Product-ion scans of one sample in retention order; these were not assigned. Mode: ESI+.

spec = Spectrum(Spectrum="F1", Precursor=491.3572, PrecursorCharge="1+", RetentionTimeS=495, moz=[116.1083, 376.3673, 377.0950, 377.7339, 431.2262, 433.4722, 473.4203, 483.0154], i=[23, 100, 3, 2, 1, 12, 2, 2])

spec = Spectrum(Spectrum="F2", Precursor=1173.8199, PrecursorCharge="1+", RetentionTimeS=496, moz=[307.1646, 522.5134, 551.6310, 554.3601, 641.3219, 652.1280, 797.1036, 801.7821, 815.1023, 847.7937, 893.8829, 902.9720, 917.6178, 935.4502, 983.1256, 992.3455, 1004.9475, 1033.9807, 1058.5442, 1073.1420, 1073.8228, 1076.1313, 1086.8159, 1087.8102, 1088.9119, 1105.6304, 1111.4688, 1115.8070, 1125.8910, 1127.3069, 1129.8080, 1138.4653, 1146.9054, 1156.4897, 1157.0923], i=[20, 70, 57, 42, 16, 18, 73, 26, 32, 45, 55, 40, 32, 54, 24, 17, 57, 25, 15, 18, 52, 53, 76, 16, 49, 100, 43, 37, 29, 33, 46, 49, 34, 46, 33])

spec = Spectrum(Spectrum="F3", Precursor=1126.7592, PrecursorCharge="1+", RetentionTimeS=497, moz=[287.3347, 356.1108, 473.7151, 517.6773, 531.2604, 595.3593, 614.2584, 651.1898, 682.4462, 705.6164, 758.3759, 771.4512, 852.8038, 862.9406, 900.0874, 915.8564, 933.8070, 995.2548, 1010.6746, 1021.9003, 1029.1722, 1039.4037, 1041.8839, 1050.3022, 1095.0282, 1108.6267, 1109.7502], i=[14, 14, 5, 4, 23, 16, 11, 8, 11, 17, 14, 7, 18, 13, 22, 8, 12, 4, 9, 22, 16, 12, 62, 17, 33, 32, 100])

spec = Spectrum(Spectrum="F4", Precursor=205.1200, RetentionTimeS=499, moz=[107.0979, 109.1244, 121.1368, 135.1459, 145.0551, 161.2009, 163.1187, 164.2006, 177.1864, 187.2222], i=[1, 7, 2, 15, 2, 4, 28, 1, 100, 27])

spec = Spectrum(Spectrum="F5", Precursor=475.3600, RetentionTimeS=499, moz=[100.1121, 376.2593, 475.3624], i=[67, 100, 16])

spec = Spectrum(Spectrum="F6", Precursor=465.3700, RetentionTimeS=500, moz=[210.2633, 211.2543, 249.2204, 265.1732, 333.2925, 335.3969, 336.9788, 344.3074, 353.4369, 359.3492, 361.3892, 364.4006, 365.4087, 366.2884, 376.3608, 377.3575, 378.3613, 379.4671, 380.1993, 391.4818, 402.4179, 405.3307, 407.4124, 409.3311, 415.4282, 418.4715, 419.4217, 420.4001, 421.4151, 429.3073, 433.2540, 435.3528, 437.3156, 446.8204, 447.4620, 448.4891], i=[3, 2, 1, 2, 6, 2, 1, 2, 1, 2, 2, 2, 5, 2, 41, 100, 73, 1, 1, 2, 25, 14, 2, 4, 1, 2, 2, 17, 4, 3, 12, 2, 2, 13, 23, 6])

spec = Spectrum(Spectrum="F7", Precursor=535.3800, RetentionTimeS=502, moz=[142.1225, 160.1330, 277.1768, 353.2292, 376.2591], i=[100, 100, 1, 1, 19])

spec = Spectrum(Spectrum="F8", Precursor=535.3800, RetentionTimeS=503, moz=[142.1757, 160.1659, 353.3847, 376.3848, 377.3298, 503.5093, 516.2244, 517.5243, 526.9928], i=[6, 11, 1, 77, 2, 2, 2, 100, 2])

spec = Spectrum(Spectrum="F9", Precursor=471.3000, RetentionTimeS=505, moz=[102.0954, 128.0744, 170.1661, 184.1759, 226.2672, 265.3165, 288.2653, 295.3429, 302.3674, 335.3105, 339.3885, 341.3089, 351.3126, 353.3771, 355.3331, 357.4344, 371.3680, 376.4216, 383.4253, 385.3170, 408.4757, 410.3826, 411.3898, 413.3764, 415.4771, 424.4506, 425.3691, 426.4872, 427.3795, 435.3637, 436.4346, 439.4712, 452.4778, 453.4232, 454.4358, 463.0179], i=[74, 4, 3, 44, 2, 2, 4, 2, 33, 4, 1, 2, 2, 2, 1, 2, 1, 2, 3, 3, 3, 4, 10, 4, 1, 100, 9, 5, 1, 2, 1, 9, 9, 39, 21, 3])

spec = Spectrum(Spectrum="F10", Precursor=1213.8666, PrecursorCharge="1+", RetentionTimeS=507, moz=[281.1036, 363.7388, 385.3473, 387.8609, 398.8652, 408.8556, 418.3539, 461.6824, 539.2025, 545.3793, 712.7209, 718.5983, 727.8524, 804.9174, 817.8486, 838.7529, 851.7993, 943.2974, 970.1035, 1016.9523, 1043.2332, 1070.0116, 1071.0603, 1078.1716, 1094.7590, 1104.4502, 1116.9122, 1125.7196, 1127.2219, 1128.9991, 1149.5488, 1156.0565, 1168.8940, 1170.4729, 1183.7627, 1196.8108], i=[8, 13, 12, 37, 19, 12, 15, 9, 17, 55, 56, 11, 11, 12, 81, 44, 24, 21, 13, 22, 30, 10, 35, 90, 78, 21, 29, 23, 29, 39, 12, 100, 21, 35, 10, 31])

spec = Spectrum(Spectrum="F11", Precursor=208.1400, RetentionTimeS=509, moz=[82.0606, 122.9447, 136.0825, 151.1888, 163.1590, 167.1502, 180.9820], i=[18, 47, 100, 84, 59, 12, 32])

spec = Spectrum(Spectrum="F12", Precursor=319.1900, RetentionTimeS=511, moz=[95.0857, 107.0855, 109.0651, 109.1010, 119.0855, 121.1009, 123.0802, 123.1161, 133.1010, 135.0801, 135.1164, 137.0957, 139.0759, 149.0595, 149.1317, 155.1068, 163.1126, 177.0907, 179.1061, 183.1737, 189.1265, 205.1216, 219.1380, 225.0903, 233.1166, 245.1165, 259.1680, 261.1458, 263.1252, 263.2111, 273.1837, 301.1422, 301.1782, 301.2158, 302.1821, 319.1875], i=[9, 6, 5, 18, 7, 11, 14, 7, 6, 7, 5, 12, 6, 44, 8, 12, 7, 5, 9, 27, 6, 15, 7, 8, 65, 7, 5, 8, 6, 5, 14, 5, 22, 12, 5, 100])

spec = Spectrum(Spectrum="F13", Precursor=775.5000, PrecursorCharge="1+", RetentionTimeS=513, moz=[293.1728, 295.2109, 302.1821, 376.2557, 382.2060, 398.2404, 399.2440, 400.2468, 460.8995], i=[1, 1, 2, 1, 2, 52, 100, 50, 1])

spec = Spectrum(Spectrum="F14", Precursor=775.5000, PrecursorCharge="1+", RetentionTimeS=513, moz=[398.3721, 399.3612, 400.3418, 401.0981], i=[59, 100, 59, 2])

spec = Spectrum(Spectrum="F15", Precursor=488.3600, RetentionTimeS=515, moz=[113.1288, 123.1221, 138.9870, 263.2430, 311.3640, 337.2839, 346.2507, 353.3484, 355.1941, 361.9835, 365.1909, 370.3461, 371.3095, 376.3774, 377.3694, 386.3279, 391.4274, 398.1057, 403.2941, 408.3623, 411.4066, 412.2971, 425.4347, 428.4697, 432.4167, 435.4457, 439.3517, 442.4548, 443.4159, 444.2308, 452.3120, 453.4571, 456.2974, 470.3844, 471.4040, 472.3558], i=[76, 2, 1, 1, 2, 1, 1, 1, 2, 1, 1, 1, 1, 100, 5, 2, 3, 1, 1, 1, 1, 1, 8, 2, 1, 2, 2, 1, 5, 2, 1, 3, 3, 24, 13, 1])

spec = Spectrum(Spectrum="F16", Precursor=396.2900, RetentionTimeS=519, moz=[136.1186, 238.2828, 260.3221, 294.3269, 295.3456, 336.3747, 337.3260, 350.4207, 351.3612, 364.3424, 368.1776, 377.6686, 378.4395, 379.4328, 380.2810], i=[2, 1, 2, 2, 2, 3, 1, 1, 3, 4, 1, 2, 19, 100, 5])

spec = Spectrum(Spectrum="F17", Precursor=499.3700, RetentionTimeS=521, moz=[123.1204, 124.1410, 128.1559, 142.1249, 198.2469, 272.3018, 302.3148, 303.1792, 307.3309, 309.3762, 316.3644, 341.3601, 363.3897, 364.4341, 367.3179, 369.4533, 381.6851, 393.4455, 397.1261, 409.4688, 411.4594, 412.4181, 424.4890, 425.4789, 438.4906, 439.4556, 441.4886, 443.4918, 453.5459, 454.5328, 455.3955, 458.6929, 463.5100, 467.5350, 481.4659, 482.4760], i=[4, 2, 2, 5, 17, 2, 100, 7, 2, 1, 48, 2, 1, 1, 2, 2, 1, 2, 2, 1, 2, 1, 40, 2, 8, 8, 10, 2, 3, 4, 3, 2, 3, 7, 17, 4])

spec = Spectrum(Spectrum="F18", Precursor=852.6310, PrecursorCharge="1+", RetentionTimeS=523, moz=[241.2603, 427.4776, 449.3531, 477.5829, 485.4594, 557.4305, 561.5981, 568.5574, 569.4510, 590.9485, 602.3678, 635.6465, 645.7589, 661.8738, 667.7703, 685.7861, 734.8126, 747.6963, 752.8120, 755.0059, 760.8170, 763.6395, 765.8182, 767.3051, 777.1667, 788.6075, 792.8699, 794.7834, 807.7319, 810.0845, 817.7755, 820.1029, 820.8639, 821.8009, 834.6898, 835.7592], i=[18, 29, 21, 77, 34, 23, 30, 37, 31, 20, 19, 20, 33, 20, 27, 32, 73, 28, 23, 20, 31, 30, 89, 26, 23, 19, 26, 48, 20, 28, 87, 29, 42, 41, 100, 53])

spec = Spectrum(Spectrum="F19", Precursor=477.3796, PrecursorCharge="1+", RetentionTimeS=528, moz=[103.0483, 209.1993, 210.1227, 211.0612, 251.2090, 253.2566, 283.3128, 285.3427, 288.1207, 289.8287, 309.2696, 317.3730, 327.6609, 338.3634, 362.4326, 376.4300, 378.4164, 385.3175, 400.4371, 401.3358, 403.3063, 415.4554, 418.6646, 419.4022, 420.7106, 431.4825, 432.5004, 433.5089, 434.4917, 439.5040, 442.5322, 444.5144, 445.4451, 459.4020, 460.4388, 467.4517], i=[1, 62, 2, 1, 1, 1, 2, 1, 1, 2, 7, 3, 2, 2, 2, 100, 11, 1, 2, 2, 1, 2, 1, 6, 1, 3, 8, 1, 1, 2, 2, 2, 7, 17, 11, 2])

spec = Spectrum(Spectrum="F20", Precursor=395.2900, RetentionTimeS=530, moz=[119.1227, 123.1098, 251.2194, 259.2817, 269.1397, 273.2700, 294.3148, 307.3470, 309.3233, 311.3297, 335.4163, 336.2919, 337.3429, 350.3744, 363.4380, 367.3827, 377.4452, 378.4390, 379.4552], i=[1, 1, 1, 7, 2, 1, 1, 1, 1, 13, 4, 1, 3, 3, 6, 1, 31, 100, 3])

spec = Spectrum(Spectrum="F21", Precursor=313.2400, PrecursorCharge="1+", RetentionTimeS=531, moz=[99.1389, 109.0466, 140.1846, 151.1613, 160.8979, 169.1796, 171.2065, 183.1677, 186.2407, 191.0817, 203.2256, 207.2419, 229.2618, 253.2710, 255.3022, 257.2352, 267.3287, 269.3007, 277.3392, 278.0565, 280.2800, 281.3530, 282.3088, 283.3135, 284.7824, 295.3665, 296.3219], i=[22, 3, 5, 6, 1, 2, 9, 3, 2, 23, 3, 13, 3, 10, 3, 4, 25, 1, 18, 2, 2, 13, 4, 33, 3, 100, 8])

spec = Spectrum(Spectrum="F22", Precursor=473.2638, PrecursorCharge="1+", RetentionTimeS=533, moz=[221.2733, 253.2974, 255.2176, 265.3039, 309.3444, 341.3105, 343.3409, 353.4057, 355.3022, 357.4018, 367.2988, 370.4215, 371.3504, 372.2932, 374.3874, 375.3955, 391.3971, 392.3862, 395.0834, 396.3369, 399.4445, 409.4662, 410.4529, 411.4467, 413.4102, 415.3949, 417.4354, 426.4865, 427.5254, 428.5126, 431.4267, 441.4217, 443.4456, 455.4478, 456.3448, 464.3538], i=[6, 26, 6, 28, 6, 6, 5, 11, 6, 14, 7, 7, 6, 7, 100, 8, 8, 7, 6, 9, 7, 21, 19, 7, 20, 16, 42, 9, 18, 21, 7, 41, 6, 61, 47, 7])

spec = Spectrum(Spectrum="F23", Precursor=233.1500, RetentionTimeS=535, moz=[107.0491, 121.0283, 121.1012, 133.0648, 133.1008, 135.0804, 135.1167, 145.0645, 147.0802, 149.0596, 149.0959, 159.0804, 159.1167, 161.0960, 163.0751, 163.1116, 163.1479, 173.0959, 175.1115, 176.1426, 177.0907, 177.1272, 177.1633, 187.1115, 187.1485, 189.1271, 191.1065, 191.1423, 204.1106, 205.0858, 205.1220, 205.1583, 215.1060, 215.1428, 216.1741, 233.1531], i=[6, 2, 2, 2, 2, 52, 2, 2, 4, 58, 6, 5, 5, 4, 5, 3, 2, 4, 6, 4, 9, 5, 2, 13, 2, 2, 11, 2, 2, 5, 18, 5, 6, 17, 2, 100])

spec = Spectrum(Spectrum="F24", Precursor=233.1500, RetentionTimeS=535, moz=[109.1243, 113.1015, 135.0645, 137.1828, 147.1910, 149.1604, 163.2018, 163.8596, 178.0159, 191.1851, 197.2222, 215.2537], i=[2, 6, 27, 5, 2, 43, 8, 2, 1, 25, 2, 100])

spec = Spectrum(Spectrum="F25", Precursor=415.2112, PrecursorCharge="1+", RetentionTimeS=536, moz=[97.0695, 109.1191, 117.1248, 127.1367, 133.1696, 145.0654, 151.1972, 229.2902, 247.2289, 248.3095, 249.3106, 259.2459, 277.2357, 279.3233, 285.3360, 295.2953, 309.2949, 310.3418, 341.3430, 343.3047, 350.6583, 352.3767, 355.4357, 357.3871, 358.2883, 368.3763, 369.4336, 373.4529, 379.4474, 380.3992, 382.4560, 383.4178, 396.4760, 397.4144, 398.4799], i=[5, 3, 4, 18, 15, 4, 6, 2, 15, 3, 7, 7, 21, 11, 2, 100, 3, 4, 2, 3, 2, 9, 8, 2, 3, 4, 25, 3, 5, 3, 4, 11, 9, 33, 7])

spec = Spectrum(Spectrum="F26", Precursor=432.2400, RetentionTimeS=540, moz=[105.0991, 123.1488, 163.2135, 167.1568, 173.1692, 233.1827, 267.2427, 268.1965, 272.2486, 319.3687, 321.1432, 323.1263, 327.3756, 338.3720, 343.2759, 344.2090, 347.4077, 355.3787, 369.4120, 372.4521, 374.4305, 387.3052, 388.1364, 397.4433, 399.3434, 400.4680, 414.4451, 415.3740, 416.2627], i=[1, 2, 2, 1, 1, 2, 60, 2, 2, 5, 4, 5, 1, 2, 2, 2, 2, 1, 32, 4, 10, 100, 3, 3, 1, 5, 25, 35, 2])

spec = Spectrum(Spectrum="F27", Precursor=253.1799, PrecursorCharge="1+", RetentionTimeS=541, moz=[113.1395, 115.1342, 123.1542, 133.1785, 139.1201, 140.0876, 141.1210, 149.1700, 151.1832, 153.1848, 154.1100, 155.1395, 156.1107, 169.2054, 177.1021, 178.1986, 179.2273, 193.2371, 195.1905, 207.2349, 217.2653, 221.2540, 225.2232, 235.2721], i=[3, 1, 4, 2, 5, 4, 3, 2, 3, 10, 5, 2, 2, 2, 4, 4, 2, 6, 76, 8, 10, 6, 13, 100])

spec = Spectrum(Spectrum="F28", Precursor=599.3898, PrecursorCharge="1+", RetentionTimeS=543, moz=[159.1259, 210.2564, 216.2014, 217.0083, 242.2495, 298.3008, 299.1046, 302.3408, 384.7127, 385.4218, 386.1666, 411.4798, 416.3928, 424.4241, 467.4969, 468.1650, 485.5466, 538.5392, 539.4995, 541.5016, 543.6454, 567.6423, 581.5550, 582.2822], i=[4, 3, 76, 4, 3, 41, 2, 35, 1, 32, 1, 1, 37, 6, 100, 6, 1, 7, 2, 1, 1, 2, 4, 1])

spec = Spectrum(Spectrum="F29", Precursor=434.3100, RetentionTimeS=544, moz=[113.0784, 123.1009, 202.2553, 203.1710, 225.2507, 228.2809, 234.2366, 269.2845, 315.0244, 318.3912, 323.0440, 325.2493, 333.2539, 334.8177, 337.3994, 346.2898, 351.3694, 353.3874, 357.4054, 363.4434, 364.7934, 371.3898, 374.3006, 376.4128, 378.3223, 384.9397, 387.6739, 389.3980, 398.4921, 399.4515, 402.3789, 406.4073, 415.4233, 416.3448, 417.3969, 419.4251], i=[7, 13, 15, 5, 10, 4, 9, 5, 4, 6, 8, 4, 5, 98, 13, 5, 4, 13, 8, 9, 12, 26, 10, 33, 8, 40, 6, 27, 14, 8, 9, 10, 7, 100, 65, 4])

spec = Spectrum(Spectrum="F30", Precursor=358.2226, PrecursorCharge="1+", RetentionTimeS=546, moz=[87.1246, 123.1644, 144.1283, 144.9299, 152.1549, 170.2185, 171.2093, 183.2206, 187.1964, 213.0873, 216.2325, 227.2494, 256.2892, 260.2849, 270.2590, 273.3272, 285.2826, 295.3054, 298.3585, 302.2762, 303.0642, 313.3555, 314.8859, 316.2546, 320.3607, 323.3205, 326.3804, 340.3324, 341.3333], i=[4, 11, 77, 3, 2, 1, 1, 2, 3, 1, 18, 2, 1, 2, 1, 1, 2, 21, 4, 29, 2, 100, 2, 3, 4, 6, 4, 18, 31])

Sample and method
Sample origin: Homo sapiens
Mass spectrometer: LTQ Orbitrap Velos
Run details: treatment: mock infection; method: lipidomics LC-MS/MS positive mode, HSS T3 column, LTQ Orbitrap Velos; material: primary human airway epithelial cells; time: 48 h
Data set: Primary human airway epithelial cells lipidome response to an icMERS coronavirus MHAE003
